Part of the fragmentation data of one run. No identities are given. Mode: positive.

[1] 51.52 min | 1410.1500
<pre>
98.9843[4]
124.9999[10]
184.0732[100]
185.0768[22]
186.0775[11]
</pre>

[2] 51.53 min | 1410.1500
<pre>
687.9581[4]
703.8431[36]
704.8182[87]
705.8082[100]
706.8065[48]
707.8455[8]
718.8853[4]
719.8113[5]
886.9124[16]
887.9570[58]
888.9128[81]
889.9058[53]
890.8932[12]
</pre>

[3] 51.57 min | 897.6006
<pre>
423.4628[21]
606.6280[23]
703.8251[39]
707.8507[19]
730.8198[25]
756.7196[52]
780.7712[42]
821.7908[21]
835.1237[20]
838.2002[23]
855.0236[29]
861.8016[17]
864.1195[27]
880.1095[100]
</pre>

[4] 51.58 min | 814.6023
<pre>
184.2137[23]
283.3307[26]
601.6191[3]
627.6564[5]
628.8124[13]
629.7290[100]
630.7945[5]
756.8608[12]
796.8839[8]
797.8325[5]
814.6022[4]
</pre>

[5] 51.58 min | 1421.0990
<pre>
703.8013[54]
718.7205[76]
732.7938[8]
901.8134[100]
902.5255[3]
</pre>

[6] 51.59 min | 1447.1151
<pre>
703.7648[64]
744.7604[82]
758.7903[10]
927.8389[100]
928.7498[4]
</pre>

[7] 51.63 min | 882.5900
<pre>
184.1886[29]
564.5995[39]
584.2938[26]
603.7546[27]
697.8195[28]
703.7476[51]
704.9149[32]
740.7892[40]
760.9419[35]
795.8717[33]
798.8566[27]
820.0321[30]
824.8823[36]
864.9978[100]
</pre>

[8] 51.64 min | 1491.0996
<pre>
106.9106[5]
125.0000[8]
184.0732[100]
185.0775[10]
721.0060[5]
798.0501[5]
888.5781[5]
1048.4032[5]
1238.2621[5]
1243.9141[5]
1260.6160[5]
1262.3380[6]
1263.2819[7]
1297.5343[12]
</pre>

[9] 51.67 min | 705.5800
<pre>
184.0732[100]
185.0768[25]
186.0774[11]
</pre>

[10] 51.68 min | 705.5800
<pre>
184.1416[100]
185.1156[28]
186.1242[10]
686.7290[7]
687.7911[12]
</pre>

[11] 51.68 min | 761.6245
<pre>
184.1390[73]
185.1754[21]
358.1859[8]
421.0152[10]
442.9336[8]
497.4841[13]
505.4171[8]
575.6942[13]
576.7054[100]
602.7872[13]
619.8948[12]
620.8113[14]
702.6997[10]
743.9679[21]
</pre>

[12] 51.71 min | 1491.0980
<pre>
703.8074[45]
704.8475[51]
730.7666[16]
731.8088[23]
745.8601[16]
759.9097[14]
786.9069[43]
787.8979[55]
788.9382[63]
800.9554[14]
970.0726[59]
970.9994[100]
972.0619[76]
1472.6265[22]
</pre>

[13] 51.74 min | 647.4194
<pre>
479.2350[6]
535.2973[53]
591.3601[100]
647.4227[89]
</pre>

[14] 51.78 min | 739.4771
<pre>
121.1002[4]
135.1172[4]
184.0732[100]
185.0763[11]
355.9369[3]
446.2878[3]
535.2881[5]
556.8569[3]
598.4892[28]
641.4453[3]
647.4263[9]
</pre>

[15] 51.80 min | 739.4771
<pre>
184.1395[13]
597.7590[14]
598.7205[100]
599.3468[5]
608.9419[4]
641.8306[9]
647.7650[20]
663.7571[4]
721.0416[4]
722.3887[21]
</pre>

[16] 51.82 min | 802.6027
<pre>
184.1297[98]
504.5546[11]
522.6047[6]
603.2078[9]
603.8123[100]
617.6851[52]
619.6982[16]
683.7499[16]
704.8427[6]
742.7900[9]
743.6886[98]
744.8380[8]
768.8236[10]
784.7993[73]
</pre>

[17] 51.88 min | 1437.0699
<pre>
706.7805[96]
707.7980[36]
720.7836[14]
721.8654[4]
730.7914[100]
731.7960[43]
732.7346[3]
744.8254[15]
745.8320[6]
889.8508[6]
913.8379[6]
914.9246[4]
1377.4011[5]
1378.4990[4]
</pre>

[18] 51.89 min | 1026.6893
<pre>
522.7219[21]
540.7000[100]
702.6738[28]
864.7612[50]
1009.0331[5]
</pre>

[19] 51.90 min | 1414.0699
<pre>
706.8070[90]
707.7506[100]
708.7229[22]
720.7972[12]
721.7869[16]
722.7726[4]
889.8160[5]
890.8695[7]
1354.4493[4]
</pre>

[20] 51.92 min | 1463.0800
<pre>
706.7752[89]
707.7872[32]
720.8186[13]
721.7726[6]
731.8236[6]
732.8009[4]
756.8118[100]
757.8171[41]
770.8804[16]
771.9258[6]
889.8297[6]
939.8585[7]
1403.4224[5]
1404.4899[5]
</pre>

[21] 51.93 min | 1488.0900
<pre>
706.7672[78]
720.8701[10]
730.8037[18]
731.8060[25]
756.8036[21]
757.7820[24]
758.7902[6]
780.9365[6]
781.8743[8]
782.8312[100]
796.9054[14]
889.7811[5]
965.9368[7]
1429.4863[6]
</pre>

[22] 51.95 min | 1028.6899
<pre>
522.7123[15]
523.7615[31]
524.7679[28]
540.7008[63]
541.7205[100]
542.7608[98]
703.1462[16]
703.9182[24]
704.8912[33]
864.6323[7]
865.7921[26]
866.9583[96]
997.0560[7]
1010.9758[13]
</pre>

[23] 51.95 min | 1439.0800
<pre>
706.7943[59]
707.7900[97]
708.7920[60]
709.7689[10]
721.8181[14]
722.8088[8]
730.7837[53]
731.7953[100]
732.7784[77]
733.7584[14]
744.8182[7]
745.8146[16]
746.8860[11]
1379.2858[11]
</pre>

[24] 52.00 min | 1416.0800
<pre>
98.9842[3]
124.9999[9]
184.0733[100]
185.0768[23]
186.0775[11]
</pre>

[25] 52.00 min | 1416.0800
<pre>
706.7545[40]
707.7823[91]
708.7529[100]
709.7199[47]
710.7216[8]
720.7463[6]
721.7272[14]
722.7593[14]
723.7638[9]
890.8459[5]
891.8367[8]
892.8169[4]
1356.4109[7]
</pre>

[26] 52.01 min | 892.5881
<pre>
283.2808[26]
290.1976[20]
586.4767[17]
587.8000[16]
706.8838[100]
707.8428[74]
709.8407[31]
761.9019[50]
762.8173[19]
812.8329[17]
820.8279[20]
867.6560[20]
875.3370[30]
876.0206[52]
</pre>

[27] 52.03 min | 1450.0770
<pre>
706.7146[86]
707.7177[30]
720.7000[12]
721.8726[6]
744.7375[100]
745.7397[40]
758.7258[12]
759.7524[5]
889.9017[4]
927.8500[6]
1391.4526[4]
1392.3655[5]
</pre>

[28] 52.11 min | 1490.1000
<pre>
706.7409[76]
707.7369[71]
708.7158[15]
720.7798[10]
721.7512[12]
782.8071[84]
783.7877[100]
784.7830[26]
796.9385[13]
797.8185[16]
890.9039[6]
966.9088[6]
1430.4943[8]
1431.4114[5]
</pre>

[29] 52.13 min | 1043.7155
<pre>
630.8746[4]
645.7998[5]
705.5378[5]
729.7684[4]
730.7802[100]
821.0051[9]
871.8457[5]
872.9147[5]
932.2319[6]
954.9301[4]
994.9210[5]
1012.1282[13]
1025.9877[15]
1035.1981[7]
</pre>

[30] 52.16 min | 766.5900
<pre>
95.0854[6]
95.8994[6]
129.0541[13]
146.9816[40]
184.0730[100]
346.7149[6]
377.2715[15]
528.1240[6]
561.4808[10]
574.4149[6]
583.4688[31]
648.3357[6]
665.0465[6]
707.4594[8]
</pre>

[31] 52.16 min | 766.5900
<pre>
346.2642[7]
377.3919[16]
390.4319[6]
579.8052[6]
581.7479[16]
583.8273[18]
625.6794[44]
668.8771[6]
707.6764[100]
708.7412[91]
709.6833[6]
732.7023[5]
748.7910[23]
749.7919[11]
</pre>

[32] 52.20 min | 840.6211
<pre>
184.1281[44]
576.8241[3]
653.8304[12]
654.8329[14]
655.7820[100]
706.8635[3]
707.8622[29]
708.8359[29]
709.7896[44]
742.8440[4]
781.2590[3]
782.8795[9]
808.8506[3]
822.8936[16]
</pre>

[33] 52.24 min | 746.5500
<pre>
184.1002[100]
185.0841[23]
186.0971[7]
686.6301[7]
687.6362[21]
</pre>

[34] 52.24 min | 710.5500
<pre>
124.9998[6]
184.0733[100]
185.0770[46]
186.0776[53]
187.0811[12]
</pre>

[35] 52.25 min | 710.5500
<pre>
184.1322[100]
185.1389[46]
186.1225[47]
187.1258[9]
</pre>

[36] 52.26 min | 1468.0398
<pre>
706.8783[80]
707.7911[50]
708.8559[34]
720.8981[17]
757.8482[9]
760.1005[16]
760.9226[62]
761.8744[100]
762.8618[85]
774.9434[15]
775.7958[12]
777.0166[11]
890.0796[13]
1408.5277[10]
</pre>

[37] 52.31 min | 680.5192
<pre>
184.0731[100]
185.0766[22]
186.0773[8]
493.2517[5]
494.2511[7]
549.3157[4]
550.3145[17]
606.3800[17]
662.4468[3]
</pre>

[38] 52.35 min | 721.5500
<pre>
184.1463[100]
185.1172[24]
186.1216[9]
198.1366[4]
538.7505[5]
551.7634[4]
661.7562[4]
662.6938[25]
702.8143[4]
703.8273[5]
</pre>

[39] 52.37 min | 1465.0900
<pre>
706.7301[51]
707.7518[83]
708.7625[59]
721.7478[10]
722.7306[9]
732.7654[27]
733.7635[9]
756.8043[44]
757.7974[100]
758.7704[81]
759.7515[15]
771.8022[14]
772.8115[13]
1405.4335[9]
</pre>

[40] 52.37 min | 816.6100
<pre>
184.0987[53]
629.7124[12]
630.7693[16]
631.7331[100]
731.7390[3]
798.8389[9]
</pre>

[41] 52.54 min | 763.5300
<pre>
102.1253[4]
184.0731[100]
185.0765[16]
268.0424[3]
296.9156[4]
578.5211[27]
666.0725[4]
</pre>

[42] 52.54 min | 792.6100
<pre>
184.0891[22]
522.6044[11]
605.8113[44]
606.7589[15]
607.8253[100]
609.7446[13]
634.7206[5]
647.6618[7]
651.7777[16]
707.8177[8]
717.0681[6]
733.8140[16]
734.8645[33]
774.8938[82]
</pre>

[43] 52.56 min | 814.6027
<pre>
95.0855[10]
109.1012[4]
121.1017[4]
157.0872[3]
184.0733[100]
255.0181[3]
265.2505[6]
291.2662[4]
357.3829[3]
365.3023[4]
471.7028[3]
576.5490[4]
623.1311[4]
629.5483[90]
</pre>

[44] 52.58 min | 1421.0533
<pre>
623.6919[7]
688.7332[83]
689.7474[25]
702.7837[8]
706.7634[13]
714.6638[14]
732.8651[100]
733.9167[57]
746.8129[21]
872.9733[7]
901.7791[11]
915.8721[16]
916.9609[13]
1349.7457[7]
</pre>

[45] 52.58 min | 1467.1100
<pre>
732.8011[56]
733.8048[100]
734.7795[69]
735.8062[11]
746.8511[7]
747.8339[15]
748.8148[11]
916.8445[6]
917.8507[5]
1407.4396[5]
</pre>

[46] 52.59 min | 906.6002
<pre>
429.3531[28]
585.7650[18]
639.6940[27]
646.8697[52]
720.8325[15]
735.0079[17]
766.3845[20]
808.9698[19]
816.7727[15]
846.9098[21]
847.9827[17]
848.8729[20]
886.9126[27]
888.9325[100]
</pre>

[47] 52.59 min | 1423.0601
<pre>
688.8029[9]
689.6842[14]
690.7186[100]
691.7150[24]
706.7969[41]
707.9133[28]
716.8494[47]
717.6962[22]
732.7987[62]
733.7993[58]
734.8119[12]
746.8282[17]
916.1443[12]
917.0406[12]
</pre>

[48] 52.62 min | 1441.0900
<pre>
706.7383[58]
707.7592[76]
708.8745[62]
709.9296[16]
721.9644[13]
722.8690[19]
732.8813[41]
733.8432[100]
734.9099[48]
735.8939[17]
747.0781[13]
747.9241[22]
892.8633[6]
917.0034[11]
</pre>

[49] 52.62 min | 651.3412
<pre>
322.1241[30]
594.6182[6]
595.5317[7]
632.4795[3]
633.1904[6]
634.3795[100]
</pre>

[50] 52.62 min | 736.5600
<pre>
184.0732[100]
185.0769[43]
186.0776[48]
187.0811[11]
</pre>

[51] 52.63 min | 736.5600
<pre>
184.1298[100]
185.1288[52]
186.1140[48]
187.1676[15]
579.6758[7]
595.8412[4]
693.5288[3]
</pre>

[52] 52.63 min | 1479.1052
<pre>
732.7709[69]
733.9164[81]
734.8098[50]
735.9551[52]
736.9614[11]
744.9609[34]
745.9385[98]
746.8540[75]
747.9233[74]
748.8777[100]
761.8147[15]
914.1842[9]
1333.4290[11]
1420.9718[13]
</pre>

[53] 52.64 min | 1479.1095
<pre>
732.8474[37]
733.7953[80]
734.8040[59]
735.8641[13]
744.8430[44]
745.7838[86]
746.8041[100]
747.8480[37]
759.9136[16]
760.9124[11]
772.9554[7]
928.8248[11]
1419.4722[8]
1476.9495[17]
</pre>

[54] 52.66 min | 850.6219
<pre>
117.1385[90]
118.1418[23]
184.0729[100]
185.0761[12]
227.2000[25]
228.2033[5]
255.2318[11]
290.0786[7]
302.0089[9]
733.5514[4]
</pre>

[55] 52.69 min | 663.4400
<pre>
104.1070[25]
184.0730[73]
185.0774[9]
205.1221[10]
495.2661[52]
551.3291[100]
606.3800[4]
607.3917[74]
645.5008[5]
663.4478[38]
</pre>

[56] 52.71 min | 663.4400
<pre>
522.7098[5]
551.5577[12]
606.7964[6]
607.6174[100]
608.2884[6]
644.7831[6]
645.7488[12]
</pre>

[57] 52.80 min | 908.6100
<pre>
503.4586[14]
576.7505[11]
584.8204[100]
585.6234[13]
603.7904[29]
604.5656[11]
647.7316[17]
648.6406[14]
722.7839[17]
746.8357[24]
787.7717[12]
790.8187[12]
848.8323[20]
890.9467[57]
</pre>

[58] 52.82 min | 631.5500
<pre>
144.9133[10]
176.2049[7]
197.2058[8]
207.1699[7]
269.3196[17]
345.4272[54]
346.4144[100]
347.4011[73]
538.7726[9]
539.8090[19]
557.7499[31]
575.7786[19]
613.8399[33]
</pre>

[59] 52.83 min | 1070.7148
<pre>
566.8312[13]
584.7249[100]
746.7885[23]
908.2778[6]
908.8887[37]
1053.0858[5]
</pre>

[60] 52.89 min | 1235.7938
<pre>
484.9232[25]
566.4890[29]
694.9124[34]
702.2593[27]
732.9346[43]
745.7543[28]
782.6888[37]
884.1764[40]
933.9470[25]
951.1904[27]
976.2122[35]
1097.1930[72]
1193.4695[27]
1198.3881[100]
</pre>

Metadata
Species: Homo sapiens
MS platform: LTQ Orbitrap Velos
Treatment: mock infection
Method: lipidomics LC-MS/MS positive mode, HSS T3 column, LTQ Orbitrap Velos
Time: 0 h
Material: primary human airway epithelial cells
Data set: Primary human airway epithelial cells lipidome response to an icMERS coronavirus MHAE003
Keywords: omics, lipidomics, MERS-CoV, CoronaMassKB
